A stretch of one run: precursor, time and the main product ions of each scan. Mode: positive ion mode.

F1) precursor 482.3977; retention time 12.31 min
177.072;6,283.196;11,355.200;100,356.205;22,357.212;3,371.147;4,423.281;17,464.541;4,465.325;91,466.311;22

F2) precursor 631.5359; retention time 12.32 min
195.104;8,319.277;5,331.136;5,335.184;28,336.182;7,337.326;3,339.221;3,353.222;51,354.258;11,513.335;4,519.397;3,597.446;12,612.336;6,613.367;100,614.369;28,615.478;41

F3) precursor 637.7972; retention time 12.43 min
177.115;11,301.189;44,303.200;16,327.127;12,335.286;38,337.249;41,341.320;15,357.189;98,358.177;13,359.292;100,509.279;15,515.289;12,524.796;19,525.153;47,526.131;14,581.149;57,582.178;12,583.278;12,618.261;13,619.265;57,620.493;31,621.547;12

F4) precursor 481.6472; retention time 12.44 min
355.202;100,356.208;18,465.338;16

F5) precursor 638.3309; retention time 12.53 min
176.972;16,199.113;16,221.053;28,222.992;11,299.157;15,337.315;11,343.051;17,353.240;10,357.187;11,358.008;15,359.239;16,389.066;11,405.399;10,516.699;13,517.151;15,524.709;34,525.210;13,608.257;15,619.380;11,621.268;13,629.837;100,630.405;11

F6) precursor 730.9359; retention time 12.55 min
221.120;7,265.099;6,283.199;3,299.174;4,309.169;5,343.184;10,353.130;3,397.290;4,503.248;22,504.224;3,669.410;5,713.430;100,714.040;5,714.386;21

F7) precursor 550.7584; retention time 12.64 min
177.060;4,221.090;6,428.246;6,428.744;6,436.760;16,437.267;7,437.745;4,541.201;3,541.797;100,542.317;43,542.851;6

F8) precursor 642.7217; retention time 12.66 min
211.110;3,221.057;4,298.939;3,327.222;4,343.190;4,371.205;4,415.221;29,416.176;6,624.774;4,625.388;100,626.373;23

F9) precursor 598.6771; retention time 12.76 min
177.078;3,265.169;4,343.256;5,371.176;21,493.304;4,580.894;8,581.366;100,582.327;21

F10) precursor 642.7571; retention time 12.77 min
221.108;8,343.194;4,415.196;24,537.327;5,581.370;5,625.371;100,626.437;23,627.432;3

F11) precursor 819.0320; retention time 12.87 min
265.079;3,309.091;5,342.396;3,343.137;12,485.239;3,493.313;4,537.334;4,581.303;4,591.245;15,800.813;5,801.484;100,802.405;28

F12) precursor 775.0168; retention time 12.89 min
299.175;9,309.082;6,343.198;10,353.147;6,397.198;4,493.386;4,547.264;19,669.374;4,713.500;4,757.437;100,758.406;28

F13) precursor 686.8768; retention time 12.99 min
221.139;5,265.132;6,299.070;7,309.169;4,343.222;13,353.215;4,371.180;7,449.295;3,459.211;22,581.277;5,625.360;7,669.398;100,670.353;23,671.301;4

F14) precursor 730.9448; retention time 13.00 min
265.075;5,283.206;6,299.090;8,309.111;5,342.814;5,343.084;4,353.144;5,503.257;27,581.363;4,669.394;4,713.046;20,713.421;100,714.148;15,714.516;22,715.347;5

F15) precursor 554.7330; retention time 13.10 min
299.303;3,327.172;16,328.160;3,343.162;4,536.744;4,537.356;100,538.358;30,539.360;3

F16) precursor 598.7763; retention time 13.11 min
220.871;3,299.163;5,327.168;4,343.164;3,371.140;26,372.249;4,493.365;4,581.348;100,582.345;29,583.261;4

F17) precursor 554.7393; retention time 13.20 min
327.196;14,537.339;100,538.341;29

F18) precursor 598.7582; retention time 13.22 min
299.107;5,343.245;3,371.172;17,493.309;4,581.365;100,582.362;18,583.334;3

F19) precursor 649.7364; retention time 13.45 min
349.348;12,355.120;9,372.258;5,373.234;5,441.369;6,442.182;5,483.751;10,484.276;7,515.992;4,548.422;4,592.022;4,592.443;5,599.324;4,603.248;4,613.417;32,614.352;8,615.246;6,617.328;5,630.338;18,631.448;100,632.370;34,633.361;22

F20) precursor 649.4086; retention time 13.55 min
441.242;6,525.340;3,591.405;6,603.423;4,613.397;22,614.398;6,621.431;3,629.365;4,631.427;100,632.430;37,633.424;14,647.418;5

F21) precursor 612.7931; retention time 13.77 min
221.015;3,255.163;8,283.284;15,307.312;18,312.905;3,317.225;4,335.232;20,336.245;3,355.032;13,356.043;5,357.097;5,371.238;6,415.264;10,447.059;4,507.309;4,575.390;4,593.339;3,593.487;4,594.643;7,595.378;100,596.366;31,597.389;6

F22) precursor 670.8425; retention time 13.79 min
221.169;6,265.109;4,327.262;11,371.233;11,373.237;5,391.208;10,397.222;5,415.243;27,416.248;4,565.426;5,609.275;6,624.306;8,635.345;4,651.485;4,653.399;100,654.383;32

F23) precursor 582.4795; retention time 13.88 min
327.165;34,328.172;5,371.218;6,521.349;3,565.356;100,566.341;25

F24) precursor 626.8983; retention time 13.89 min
223.052;8,269.301;5,283.190;7,355.027;15,371.156;30,372.206;5,373.280;5,415.189;7,465.305;4,485.385;15,522.397;4,561.369;6,562.413;5,580.516;5,589.337;6,592.549;8,597.463;4,607.420;45,608.424;21,609.360;100,610.386;24,611.431;5

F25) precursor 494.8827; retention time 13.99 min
242.278;9,268.221;4,270.313;100,272.289;3,283.169;4,298.314;15,477.349;73,478.336;18,479.356;9

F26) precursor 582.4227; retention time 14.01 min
177.107;3,239.234;4,282.246;3,283.261;49,284.271;9,311.290;13,312.302;4,313.224;3,327.133;27,328.228;3,330.235;3,371.219;6,469.448;4,523.185;3,534.894;4,537.222;5,541.147;4,563.330;7,563.549;8,564.370;13,565.373;100,566.420;23

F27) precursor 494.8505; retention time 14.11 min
239.143;6,283.117;9,420.227;3,449.320;4,476.233;3,477.365;100,478.357;33,479.003;5,479.324;15

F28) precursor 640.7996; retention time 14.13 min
283.275;100,284.268;26,311.347;3,339.176;19,361.174;4,603.333;4,605.336;3,621.295;4,622.319;3,623.425;11,624.431;4

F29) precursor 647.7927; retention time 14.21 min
601.353;10,619.461;3,629.406;100,630.386;46,631.430;9

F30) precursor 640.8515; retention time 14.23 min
232.079;4,283.294;100,284.258;14,307.225;3,339.176;42,340.178;7,341.229;4,361.236;9,415.224;4,503.332;4,595.428;5,605.418;4,608.308;8,621.399;5,622.330;5,623.323;8,623.487;4,629.890;11,630.339;12,631.319;13,631.816;8,632.306;3

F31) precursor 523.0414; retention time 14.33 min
269.237;4,270.330;100,271.337;21,298.292;97,299.342;17

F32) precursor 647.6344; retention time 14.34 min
297.302;6,371.197;6,441.296;8,460.232;7,527.376;12,547.361;6,600.329;8,601.447;12,602.355;6,613.311;6,615.292;10,616.239;6,617.422;39,618.421;33,619.424;14,627.372;18,628.399;19,629.387;100,630.395;38,631.114;6,631.381;11,645.389;24

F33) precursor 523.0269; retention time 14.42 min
239.093;4,270.336;77,271.267;13,298.342;100,299.343;14,419.208;3,465.322;3,477.063;4,486.317;4,504.278;9,505.309;9,506.303;9,507.361;12

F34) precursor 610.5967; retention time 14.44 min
268.937;12,270.004;4,284.951;9,355.047;100,356.040;36,357.051;11

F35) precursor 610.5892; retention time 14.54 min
268.994;11,284.962;9,343.202;3,355.025;100,356.058;23,357.026;11

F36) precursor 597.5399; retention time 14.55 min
301.170;27,302.188;3,312.212;3,317.201;4,319.205;100,320.165;14,327.057;3,371.226;5,506.560;3,578.534;3,579.058;5,579.396;8,580.412;6,581.341;16

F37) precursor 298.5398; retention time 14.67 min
100.133;7,157.017;4,163.084;17,175.178;28,187.146;21,191.085;33,194.990;8,225.147;32,239.209;17,252.809;61,254.204;5,254.989;11,260.915;77,263.051;20,268.317;41,270.303;19,278.150;100,279.089;40,280.142;53,280.873;8,281.148;37

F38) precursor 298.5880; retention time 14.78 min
103.036;7,121.147;21,123.051;5,125.131;20,133.112;45,135.143;5,162.052;9,176.115;17,191.147;20,226.147;24,232.834;37,238.270;11,238.991;12,241.178;19,243.115;20,252.821;41,253.262;48,256.928;17,263.022;18,270.273;17,279.152;54,280.232;100

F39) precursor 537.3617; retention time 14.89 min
197.107;10,213.077;8,253.165;5,255.113;100,256.165;10,291.259;4,467.360;55,468.361;16,469.446;5,491.326;4,492.132;5,497.250;3,517.295;3,518.368;13,519.199;6,519.435;5,520.383;5,521.339;7

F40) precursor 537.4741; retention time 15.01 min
195.158;9,197.092;8,255.158;100,256.100;20,283.160;12,298.271;8,363.216;8,401.336;15,467.298;33,468.419;33,469.311;11,491.329;22,495.229;15,497.164;14,517.349;13,518.383;12,518.977;25,519.426;46,520.370;26,521.318;35,527.206;10,527.645;11

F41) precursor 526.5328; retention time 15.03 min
177.104;5,221.191;3,255.155;8,270.327;4,284.116;3,315.267;4,327.160;78,328.130;18,491.328;6,493.265;4,507.240;5,507.520;3,508.330;6,509.332;100,510.315;30

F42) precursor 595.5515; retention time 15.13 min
213.125;4,255.121;17,271.170;13,272.114;3,313.163;78,314.170;11,317.203;100,318.234;19,319.196;6,577.320;4

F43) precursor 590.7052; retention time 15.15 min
323.316;86,324.292;30,573.301;100,574.061;10,574.307;11

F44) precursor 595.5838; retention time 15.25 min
255.143;22,271.147;16,313.185;100,314.139;21,317.192;44,318.231;5,319.204;8,576.263;4,577.335;7,578.275;3,579.386;10,593.584;4

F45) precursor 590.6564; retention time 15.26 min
255.181;4,323.334;92,324.307;23,572.437;15,573.299;100,573.864;4,574.221;19,575.079;5

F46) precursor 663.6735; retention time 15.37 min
495.244;26,496.274;22,551.336;90,552.275;37,553.306;7,607.328;100,608.275;27,609.268;3

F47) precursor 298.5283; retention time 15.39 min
123.043;100,132.990;58,165.021;51,174.946;80,180.959;87,198.083;15,236.991;61,241.272;69,245.115;68,257.209;97,263.083;28,268.183;10,268.928;56,279.238;41,279.929;15,283.022;61

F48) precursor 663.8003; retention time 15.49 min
495.256;23,496.231;18,497.232;4,551.294;72,552.268;32,553.328;4,607.336;100,608.316;23

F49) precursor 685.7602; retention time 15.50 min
290.188;32,311.147;17,353.022;18,354.979;79,371.272;37,393.991;29,394.804;59,429.147;24,429.957;47,431.035;53,441.303;20,445.053;34,515.380;100,557.397;24,571.317;21,616.303;36,629.210;23,640.451;22,649.303;21,666.529;51,668.404;71,669.101;48

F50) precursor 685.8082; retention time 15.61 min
355.049;22,409.173;18,417.249;18,429.069;83,430.012;40,431.222;59,433.303;21,489.411;45,491.709;20,515.357;100,580.260;18,592.516;23,615.309;16,641.469;15,647.434;20,665.343;18,666.290;27,667.408;22,668.271;40,669.395;63,674.859;32,675.724;16

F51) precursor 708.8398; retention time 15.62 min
551.304;4,552.349;6,607.334;32,608.337;16,609.300;3,639.504;9,640.488;4,663.402;100,664.378;37

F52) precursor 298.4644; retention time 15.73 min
111.084;15,131.115;22,155.112;10,162.053;10,177.054;13,180.053;15,186.875;13,187.021;10,212.212;25,224.085;32,251.021;15,251.234;9,252.116;19,253.139;35,254.209;11,262.201;12,278.036;52,278.341;82,279.097;57,280.112;34,281.184;100,282.146;15

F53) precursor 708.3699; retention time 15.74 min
323.349;41,324.313;6,363.371;5,381.311;7,551.331;6,552.368;9,607.339;39,608.292;16,608.458;5,639.530;11,640.393;4,663.419;100,664.413;27,688.517;4,689.333;30,689.967;8,690.346;7,691.272;6

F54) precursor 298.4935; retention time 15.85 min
101.103;21,130.051;14,131.115;100,139.120;32,175.085;22,186.991;24,195.168;67,198.991;14,213.116;20,223.084;10,238.964;16,242.053;26,251.084;12,252.209;23,252.865;26,268.306;17,269.116;41,278.162;72,278.793;12,279.107;26,280.257;23,282.178;17

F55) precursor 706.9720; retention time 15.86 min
233.132;6,255.118;5,291.112;5,323.320;98,324.300;30,363.342;17,381.309;9,382.357;5,439.307;5,495.277;6,551.259;18,587.374;7,607.306;44,616.397;5,639.464;100,640.404;6,663.368;37,674.399;7,688.343;5,688.748;14,689.331;60,690.329;15

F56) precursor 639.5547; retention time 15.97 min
233.175;8,283.253;22,284.279;13,291.190;12,295.143;11,303.196;45,337.189;16,337.388;8,355.271;15,359.231;100,360.235;14,442.250;8,540.198;8,577.376;38,578.440;32,579.398;12,620.165;12,620.560;15,621.470;17,622.612;8,623.366;11,637.402;14

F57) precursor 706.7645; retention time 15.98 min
233.096;5,323.309;41,324.300;11,363.367;6,377.348;5,381.349;5,587.363;6,607.298;4,639.480;100,663.411;5,687.486;3,688.810;4,689.342;19,690.397;11,701.510;4

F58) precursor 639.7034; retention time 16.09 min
283.302;67,303.238;31,311.365;25,337.245;24,339.381;20,357.194;33,359.230;100,379.320;18,385.263;18,454.241;14,467.136;16,562.148;16,577.336;16,601.477;20,603.418;28,604.487;26,605.323;18,607.565;15,621.317;42,623.023;16,623.477;22,625.280;23

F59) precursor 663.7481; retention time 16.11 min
297.326;8,495.307;19,496.215;12,497.231;4,543.347;6,551.283;78,552.267;31,553.217;4,607.308;100,608.292;25,645.209;3,652.601;3

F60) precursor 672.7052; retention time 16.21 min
195.046;5,243.232;4,261.268;6,279.236;58,280.238;8,377.273;100,378.282;15,654.369;23,655.313;7

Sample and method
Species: Fungi
Acquired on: amaZon X
Preparation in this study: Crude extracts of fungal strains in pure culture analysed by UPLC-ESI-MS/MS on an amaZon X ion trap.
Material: crude extract of pure fungal culture
Setting: root endosphere isolate
Method: UPLC-ESI-MS/MS, amaZon X
Data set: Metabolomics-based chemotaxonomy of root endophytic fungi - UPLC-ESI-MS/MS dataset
